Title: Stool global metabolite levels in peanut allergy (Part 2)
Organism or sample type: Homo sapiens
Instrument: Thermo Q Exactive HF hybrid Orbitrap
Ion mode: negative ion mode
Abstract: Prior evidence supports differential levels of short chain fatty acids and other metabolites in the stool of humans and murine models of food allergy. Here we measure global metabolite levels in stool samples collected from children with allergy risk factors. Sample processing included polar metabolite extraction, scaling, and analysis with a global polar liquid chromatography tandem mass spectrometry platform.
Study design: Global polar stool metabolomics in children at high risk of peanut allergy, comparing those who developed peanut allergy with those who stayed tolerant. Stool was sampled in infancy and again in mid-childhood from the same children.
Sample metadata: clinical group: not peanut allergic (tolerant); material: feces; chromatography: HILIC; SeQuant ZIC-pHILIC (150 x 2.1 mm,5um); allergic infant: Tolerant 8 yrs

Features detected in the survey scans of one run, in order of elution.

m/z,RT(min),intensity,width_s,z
127.0395,8.25,7.1e4,10,-
180.0666,8.25,6.7e4,11,-
284.1256,8.25,6.2e4,28,-
252.1352,8.25,6.1e4,18,-
173.0564,8.25,6.0e4,13,-
145.0613,8.25,5.7e4,10,-
232.0259,8.25,5.5e4,13,-
151.0507,8.25,5.2e4,16,-
144.0660,8.25,5.1e4,13,-
257.0780,8.25,4.8e4,11,-
149.0602,8.25,4.7e4,31,-
254.0785,8.25,4.5e4,14,-
312.1092,8.25,4.4e4,22,-
148.0113,8.28,2.9e5,11,-
225.0643,8.28,2.6e5,18,1
253.0830,8.28,2.4e5,16,1
119.0344,8.28,2.1e5,13,-
436.1761,8.28,1.7e5,11,1
245.0666,8.28,1.7e5,32,-
189.0336,8.28,1.4e5,13,-
407.1726,8.28,1.2e5,13,1
347.0986,8.28,1.2e5,13,-
117.0549,8.28,1.2e5,11,-
269.1144,8.28,1.1e5,27,-
267.0990,8.28,1.1e5,20,-
128.0712,8.28,9.9e4,13,-
135.0444,8.28,9.5e4,18,-
291.0724,8.28,8.8e4,40,-
180.0659,8.28,8.7e4,13,-
447.2103,8.28,8.5e4,11,-
218.0668,8.28,7.6e4,24,-
103.0390,8.28,7.3e4,24,-
94.0287,8.28,7.0e4,22,-
260.1139,8.28,6.9e4,32,-
174.0408,8.28,6.9e4,13,-
129.0552,8.28,6.5e4,26,-
95.9793,8.28,6.3e4,48,-
257.1143,8.28,6.3e4,43,-
188.0361,8.28,6.0e4,11,-
213.0513,8.28,5.9e4,16,-
405.1193,8.28,5.7e4,14,-
187.1072,8.28,5.6e4,8,-
227.1034,8.28,5.3e4,21,-
130.0505,8.28,5.2e4,17,-
253.1305,8.28,5.1e4,16,-
220.0728,8.28,4.7e4,8,-
226.0721,8.28,4.3e4,15,-
239.1037,8.31,2.6e5,19,-
473.1544,8.31,2.4e5,13,1
260.0777,8.31,2.1e5,31,-
176.0561,8.31,1.9e5,15,-
179.0822,8.31,1.9e5,18,-
203.1345,8.31,1.6e5,18,-
113.0234,8.31,1.1e5,8,-
259.0726,8.31,1.0e5,15,-
229.0716,8.31,9.4e4,22,-
116.0500,8.31,6.6e4,6,-
190.0720,8.31,6.5e4,35,-
204.0795,8.31,6.0e4,22,-
311.1248,8.31,5.5e4,21,-
298.0968,8.31,5.3e4,9,-
103.0393,8.31,5.3e4,70,-
271.1301,8.31,4.5e4,22,-
189.0765,8.33,2.7e5,19,-
246.0982,8.33,2.3e5,34,-
305.0879,8.33,1.2e5,38,-
309.1070,8.33,8.4e4,18,-
491.2152,8.33,6.3e4,13,-
102.0552,8.33,5.4e4,11,-
293.1144,8.36,2.0e5,18,-
182.0455,8.36,1.1e5,16,-
191.0823,8.36,9.5e4,18,-
495.1839,8.36,5.7e4,9,-
258.0620,8.36,5.2e4,19,-
217.1079,8.39,2.4e5,16,1
323.0619,8.39,1.7e5,16,1
287.0774,8.39,1.7e5,23,1
299.1249,8.39,1.5e5,22,-
273.0616,8.39,1.0e5,30,-
138.0191,8.39,5.4e4,9,-
197.0929,8.39,5.4e4,22,-
250.0834,8.39,4.5e4,11,-
114.5472,8.41,1.8e5,13,-
115.0756,8.41,9.1e4,19,-
128.0347,8.41,7.1e4,26,-
197.0817,8.41,7.0e4,17,-
90.0270,8.41,5.5e4,20,-
304.1041,8.41,4.9e4,20,-
446.1776,8.41,4.9e4,8,-
289.0930,8.44,1.6e5,20,-
111.0192,8.44,1.4e5,24,-
87.0079,8.44,6.1e4,37,-
294.1190,8.44,5.2e4,26,-
275.1506,8.44,5.1e4,14,-
127.0395,8.44,4.6e4,14,-
131.0343,8.46,2.1e5,18,-
175.0245,8.46,1.2e5,19,-
201.0514,8.46,1.1e5,15,-
171.0408,8.46,1.1e5,15,-
147.0659,8.46,8.8e4,21,-
